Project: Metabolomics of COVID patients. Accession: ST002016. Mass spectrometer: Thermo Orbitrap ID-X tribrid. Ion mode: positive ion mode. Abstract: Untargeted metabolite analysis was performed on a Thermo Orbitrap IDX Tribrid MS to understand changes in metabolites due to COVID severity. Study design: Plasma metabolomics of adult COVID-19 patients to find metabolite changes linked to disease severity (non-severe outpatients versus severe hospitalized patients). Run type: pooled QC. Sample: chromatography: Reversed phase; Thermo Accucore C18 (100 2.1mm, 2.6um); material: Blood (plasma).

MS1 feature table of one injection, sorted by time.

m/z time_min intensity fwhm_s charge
353.0652 13.94 9.3e5 15 -
684.2023 13.94 4.5e5 15 1
445.1198 13.94 3.1e5 17 -
345.5765 13.94 2.4e5 9 -
371.1010 13.94 2.0e5 19 -
667.1760 13.94 1.6e5 13 -
297.0825 13.96 1.6e5 11 -
353.5654 13.97 5.1e5 13 2
120.1020 13.98 1.6e6 27 -
86.9559 13.98 2.5e5 44 -
345.0764 13.98 2.5e5 11 -
726.2492 13.98 1.7e5 12 -
182.9024 13.99 6.9e5 88 -
689.1577 13.99 3.0e5 12 1
238.0827 13.99 2.0e5 11 -
183.1015 13.99 1.9e5 18 -
238.0789 14.00 3.3e5 12 -
686.2004 14.00 2.1e5 11 1
88.1123 14.00 2.0e5 9 -
191.0227 14.00 1.5e5 90 -
323.0820 14.01 4.4e5 10 2
239.0762 14.01 2.6e5 13 -
159.9822 14.02 4.7e5 127 -
209.0784 14.03 3.0e5 17 -
624.2358 14.03 2.0e5 11 1
346.0753 14.03 1.7e5 13 -
88.0840 14.04 3.8e5 212 -
619.5268 14.04 2.8e5 14 1
106.0864 14.04 2.8e5 31 -
127.9561 14.04 2.3e5 118 -
230.9663 14.04 2.0e5 67 -
629.1912 14.04 1.8e5 12 1
324.0807 14.04 1.5e5 7 -
88.9912 14.05 3.2e5 5 -
384.2721 14.05 1.8e5 7 2
162.9914 14.06 2.0e5 7 -
412.7773 14.07 7.9e5 17 2
121.0166 14.07 4.4e5 133 -
390.7729 14.07 4.1e5 31 2
398.7618 14.08 1.5e6 34 2
411.7695 14.08 2.0e5 15 -
404.7886 14.08 1.5e5 54 -
399.7648 14.09 1.9e5 11 -
173.5354 14.09 1.9e5 2 -
786.5996 14.10 2.0e5 27 -
758.5685 14.25 7.9e5 17 1
429.3726 14.25 2.5e5 8 1
120.1020 14.27 5.6e5 10 -
105.0398 14.27 4.8e5 7 -
119.0190 14.28 1.7e6 3 -
116.9482 14.28 7.0e5 3 -
73.0650 14.28 6.6e5 6 -
134.0355 14.28 4.2e5 9 -
68.9824 14.28 3.8e5 7 1
129.1023 14.28 1.7e5 8 -
144.9808 14.29 1.5e6 3 -
101.0963 14.29 9.3e5 9 -
106.9639 14.29 8.8e5 4 -
73.0137 14.29 2.7e5 8 -
391.2745 14.29 1.9e5 7 -
130.1591 14.30 2.5e5 12 -
159.1129 14.30 1.7e5 6 -
619.5269 14.30 1.5e5 13 -
211.0942 14.31 2.2e5 14 -
251.1255 14.31 1.8e5 13 -
413.7855 14.31 1.6e5 10 -
400.7583 14.32 2.0e5 5 -
325.2924 14.32 1.5e5 10 -
478.3292 14.33 1.9e5 3 -
410.7621 14.33 1.8e5 8 2
183.1016 14.33 1.5e5 11 -
383.2304 14.33 1.5e5 9 -
411.7697 14.34 1.0e6 12 -
189.0071 14.34 2.2e5 14 -
201.0435 14.34 1.8e5 13 -
157.0173 14.34 1.8e5 12 -
413.2792 14.35 8.8e5 13 -
463.7408 14.35 8.3e5 9 2
423.7696 14.35 2.1e5 10 2
198.9401 14.35 1.9e5 11 -
273.0647 14.35 1.8e5 12 -
269.1361 14.35 1.5e5 10 -
232.9283 14.35 9.5e5 12 -
344.8755 14.35 5.1e5 10 -
230.9664 14.35 3.9e5 9 -
124.9759 14.35 2.5e5 15 -
150.0155 14.35 2.1e5 14 -
295.1518 14.35 1.8e5 7 -
122.0965 14.35 1.7e5 10 -
528.7196 14.35 1.7e5 3 2
343.1727 14.35 1.6e5 8 -
285.1311 14.35 1.6e5 10 -
282.9051 14.35 1.5e5 8 -
243.0541 14.35 1.5e5 16 -
246.9439 14.36 1.6e6 11 -
189.0435 14.36 3.0e5 13 -
171.0330 14.36 2.2e5 12 -
425.7854 14.36 2.0e5 9 -
474.8336 14.36 1.5e5 2 -
376.2226 14.36 1.5e5 7 2
88.9912 14.37 1.3e6 6 -
86.9559 14.37 1.1e6 5 -
188.9184 14.37 4.0e5 10 -
92.9498 14.37 3.9e5 13 -
74.9736 14.37 2.8e5 14 -
219.0541 14.37 2.2e5 10 -
229.0385 14.37 2.1e5 10 -
371.2645 14.37 1.8e5 10 -
193.0472 14.37 1.7e5 5 -
185.1149 14.37 1.6e5 13 -
231.0541 14.37 1.5e5 11 -
412.7775 14.38 1.7e6 13 1
73.0650 14.38 6.5e5 7 -
70.9817 14.38 3.3e5 3 -
125.9863 14.38 3.1e5 13 -
235.0490 14.38 3.0e5 14 -
71.9521 14.38 2.6e5 12 -
217.0749 14.38 2.2e5 15 -
253.1411 14.38 1.8e5 7 -
476.7487 14.38 1.8e5 7 -
239.1254 14.38 1.5e5 14 -
132.9028 14.39 1.2e6 18 -
130.9653 14.39 1.1e6 14 -
363.1116 14.39 2.5e5 13 -
267.1205 14.39 2.2e5 14 -
181.0836 14.39 2.1e5 16 -
130.9065 14.39 1.8e5 19 -
183.0628 14.39 1.6e5 9 -
119.9822 14.39 1.5e5 14 -
166.9849 14.40 1.8e6 9 -
203.0592 14.40 8.1e5 13 -
177.0071 14.40 4.0e5 15 -
174.9915 14.40 3.1e5 16 -
477.7563 14.40 2.5e5 9 2
193.0836 14.40 2.2e5 12 -
187.0278 14.40 2.0e5 11 -
107.9717 14.40 1.8e5 17 -
173.5359 14.40 1.8e5 6 -
120.9593 14.42 4.5e5 17 -
301.1412 14.42 3.9e5 17 -
245.0334 14.42 2.5e5 13 -
87.9561 14.42 2.2e5 13 -
267.6472 14.42 2.1e5 8 -
311.1468 14.42 2.0e5 10 -
131.0016 14.42 2.0e5 14 -
103.9783 14.42 1.9e5 14 -
123.9827 14.42 1.8e5 4 -
323.1468 14.42 1.8e5 5 -
325.1623 14.42 1.7e5 14 -
357.1886 14.42 1.6e5 5 -
281.1361 14.42 1.6e5 6 -
104.9483 14.43 9.2e5 20 -
152.9693 14.43 6.6e5 21 -
412.2715 14.43 5.7e5 11 -
205.9878 14.43 5.4e5 18 -
121.9873 14.43 3.9e5 20 -
106.9437 14.43 3.6e5 18 -
88.0840 14.43 3.1e5 19 -
90.9488 14.43 2.7e5 18 -
143.9591 14.43 2.3e5 17 -
118.9548 14.43 2.3e5 13 -
223.0942 14.43 2.1e5 14 -
255.0541 14.43 1.7e5 13 -
132.9431 14.43 1.6e5 13 -
225.1098 14.43 1.5e5 12 -
402.7642 14.43 1.5e5 9 -
168.9804 14.44 7.9e5 19 -
89.9612 14.44 6.8e5 19 -
118.9436 14.44 6.8e5 16 -
108.9594 14.44 6.3e5 19 -
237.1098 14.44 4.0e5 15 -
169.0860 14.44 1.9e5 9 -
153.0050 14.44 1.7e5 14 -
209.0785 14.44 1.6e5 15 -
327.1780 14.44 1.6e5 13 -
118.9638 14.45 1.1e6 19 -
218.9106 14.45 3.9e5 12 -
191.0228 14.45 3.7e5 13 -
232.8905 14.45 2.8e5 12 -
138.9517 14.45 2.6e5 19 -
253.1048 14.45 2.0e5 14 -
299.0804 14.45 1.7e5 14 -
283.1154 14.45 1.6e5 12 -
341.1571 14.45 1.6e5 14 -
106.9639 14.46 1.7e6 15 -
88.9912 14.47 1.4e6 5 -
73.0650 14.47 6.9e5 11 -
184.8850 14.47 1.9e5 8 -
162.9915 14.48 7.1e5 14 -
154.9647 14.48 2.5e5 20 -
173.0785 14.48 2.2e5 17 -
164.9290 14.49 3.1e5 17 -
277.0056 14.49 2.4e5 9 -
259.4766 14.50 5.0e5 5 -
268.4818 14.50 3.9e5 5 -
116.9896 14.50 3.8e5 13 -
173.5359 14.50 1.5e5 6 -
143.9969 14.50 1.4e5 4 -
123.0033 14.51 1.3e6 2 -
266.4844 14.51 7.2e5 4 -
216.9113 14.51 5.1e5 9 -
229.8932 14.51 4.4e5 6 -
284.4951 14.51 4.1e5 5 -
291.0212 14.51 3.2e5 11 -
91.9566 14.51 2.2e5 19 -
315.4503 14.51 1.8e5 5 -
261.9194 14.51 1.7e5 8 -
234.9582 14.51 1.6e5 11 -
415.9826 14.51 1.6e5 3 -
324.4555 14.51 1.5e5 10 2
282.4976 14.51 1.4e5 7 -
275.4898 14.52 1.1e6 5 -
461.9880 14.52 9.3e5 8 1
258.9949 14.52 7.2e5 14 1
448.0087 14.52 3.8e5 6 -
202.9320 14.52 3.7e5 9 -
250.4713 14.52 2.8e5 4 -
433.9929 14.52 1.5e5 5 -
76.9534 14.52 1.5e5 20 -
144.9921 14.53 1.1e6 15 -
479.9985 14.53 1.8e5 12 -
371.9562 14.53 1.5e5 5 -
429.9617 14.53 1.5e5 7 -
206.9558 14.54 6.9e5 5 -
224.9664 14.54 5.9e5 5 -
178.9017 14.54 5.8e5 6 -
220.9351 14.54 5.5e5 4 -
214.9287 14.54 4.9e5 6 -
212.9464 14.54 4.7e5 5 -
238.9820 14.54 3.7e5 4 -
118.9549 14.54 2.0e5 4 -
244.9725 14.54 1.7e5 4 -
194.9358 14.55 1.7e6 4 -
179.9029 14.55 1.5e6 7 -
125.0390 14.55 1.5e6 2 -
403.9826 14.55 8.6e5 6 -
127.9561 14.55 6.8e5 14 -
192.9401 14.55 6.4e5 4 -
115.0147 14.55 5.5e5 8 -
131.0816 14.55 5.2e5 8 -
332.0303 14.55 2.1e5 9 -
252.9612 14.55 1.8e5 5 -
198.9671 14.55 1.7e5 5 -
212.9827 14.55 1.6e5 4 -
102.0551 14.56 1.8e6 4 -
135.0233 14.56 6.6e5 7 -
159.0765 14.56 5.2e5 12 -
153.0702 14.56 3.6e5 5 -
97.0042 14.56 2.7e5 5 -
219.0276 14.56 1.9e5 9 -
221.0514 14.56 1.8e5 4 -
292.8786 14.56 1.7e5 5 -
239.0063 14.56 1.5e5 5 -
109.0242 14.57 1.6e6 7 -
95.0086 14.57 1.4e6 8 -
159.9823 14.57 1.3e6 14 -
119.0816 14.57 7.0e5 7 -
121.0441 14.57 5.5e5 5 -
219.0001 14.57 3.6e5 5 -
153.0338 14.57 2.8e5 6 -
389.9668 14.57 2.2e5 8 -
201.0171 14.57 1.9e5 7 -
113.9769 14.57 1.9e5 13 -
291.0123 14.57 1.5e5 20 -
113.0191 14.58 1.6e6 10 -
205.0820 14.58 1.1e6 10 1
107.0285 14.58 1.0e6 7 -
149.0026 14.58 8.2e5 8 -
121.0077 14.58 8.0e5 9 -
99.9353 14.58 6.4e5 6 -
130.0500 14.58 3.0e5 13 -
187.0014 14.58 2.5e5 11 -
103.9666 14.58 2.2e5 5 -
128.9639 14.58 1.6e5 13 -
418.9580 14.58 1.5e5 6 -
87.9718 14.59 6.9e5 7 -
117.9822 14.59 6.0e5 7 -
163.9876 14.59 5.9e5 8 -
149.9719 14.59 5.0e5 7 -
382.0049 14.59 2.1e5 7 -
205.0120 14.59 1.9e5 15 -
85.9561 14.59 1.6e5 9 -
454.0261 14.60 2.3e5 8 -
309.9860 14.60 2.3e5 12 -
422.0000 14.60 2.0e5 8 -
383.9652 14.60 1.7e5 10 -
522.0891 14.60 1.6e5 12 -
396.0206 14.60 1.6e5 6 -
84.0446 14.61 1.2e6 5 -
262.0248 14.61 9.8e5 8 1
229.9986 14.61 2.2e5 11 -
104.9635 14.62 6.1e5 3 -
88.9686 14.62 4.3e5 4 -
116.9839 14.62 1.7e5 9 -
132.9584 14.63 1.1e6 12 -
440.0103 14.63 4.0e5 8 -
244.0142 14.64 7.6e5 14 -
442.0060 14.64 2.8e5 9 -
472.0366 14.64 1.8e5 8 -
479.9607 14.64 1.5e5 15 -
317.0562 14.65 1.5e6 10 1
342.0150 14.65 6.9e5 8 -
88.9686 14.65 4.9e5 6 -
134.0449 14.65 3.1e5 16 -
462.9732 14.65 2.3e5 7 -
149.9974 14.65 1.8e5 7 -
161.9813 14.65 1.7e5 8 -
136.9896 14.65 1.5e5 9 -
84.0446 14.66 1.5e6 4 -
86.9530 14.66 2.1e5 9 -
337.0624 14.66 1.6e5 8 -
276.0041 14.67 2.5e5 11 -
104.9635 14.68 7.7e5 7 -
447.0105 14.68 2.5e5 15 -
133.9661 14.68 1.7e5 9 -
117.9713 14.68 1.5e5 9 -
118.9437 14.68 1.5e5 9 -
102.0551 14.69 9.1e5 5 -
131.9505 14.69 4.5e5 9 -
79.0214 14.73 3.5e5 6 -
219.0043 14.74 2.2e5 10 2
372.0229 14.74 1.8e5 8 -
118.9791 14.74 9.4e5 3 -
235.0981 14.74 1.6e5 6 -
353.0106 14.75 2.0e5 10 -
190.0710 14.75 1.5e5 18 -
99.0443 14.78 2.6e5 15 -
372.0224 14.78 1.8e5 4 -
100.0759 14.79 5.5e5 22 -
79.0214 14.79 4.6e5 3 -
74.0966 14.80 2.6e5 17 -
84.0446 14.84 1.0e6 4 -
145.0496 14.84 9.8e5 17 -
119.0856 14.85 5.6e5 9 -
134.9587 14.86 8.9e5 5 -
98.9844 14.86 4.1e5 18 -
127.0390 14.89 6.4e5 19 -
145.0495 14.91 9.0e5 6 -
102.9704 14.91 5.3e5 5 -
88.0759 14.91 2.9e5 19 -
293.0884 14.91 1.9e5 9 -
79.0214 14.92 5.4e5 5 -
127.0390 14.93 5.9e5 3 -
166.0261 14.93 3.8e5 10 -
134.9587 14.94 7.9e5 4 -
130.9652 14.94 5.1e5 4 -
100.0759 14.95 4.9e5 4 -
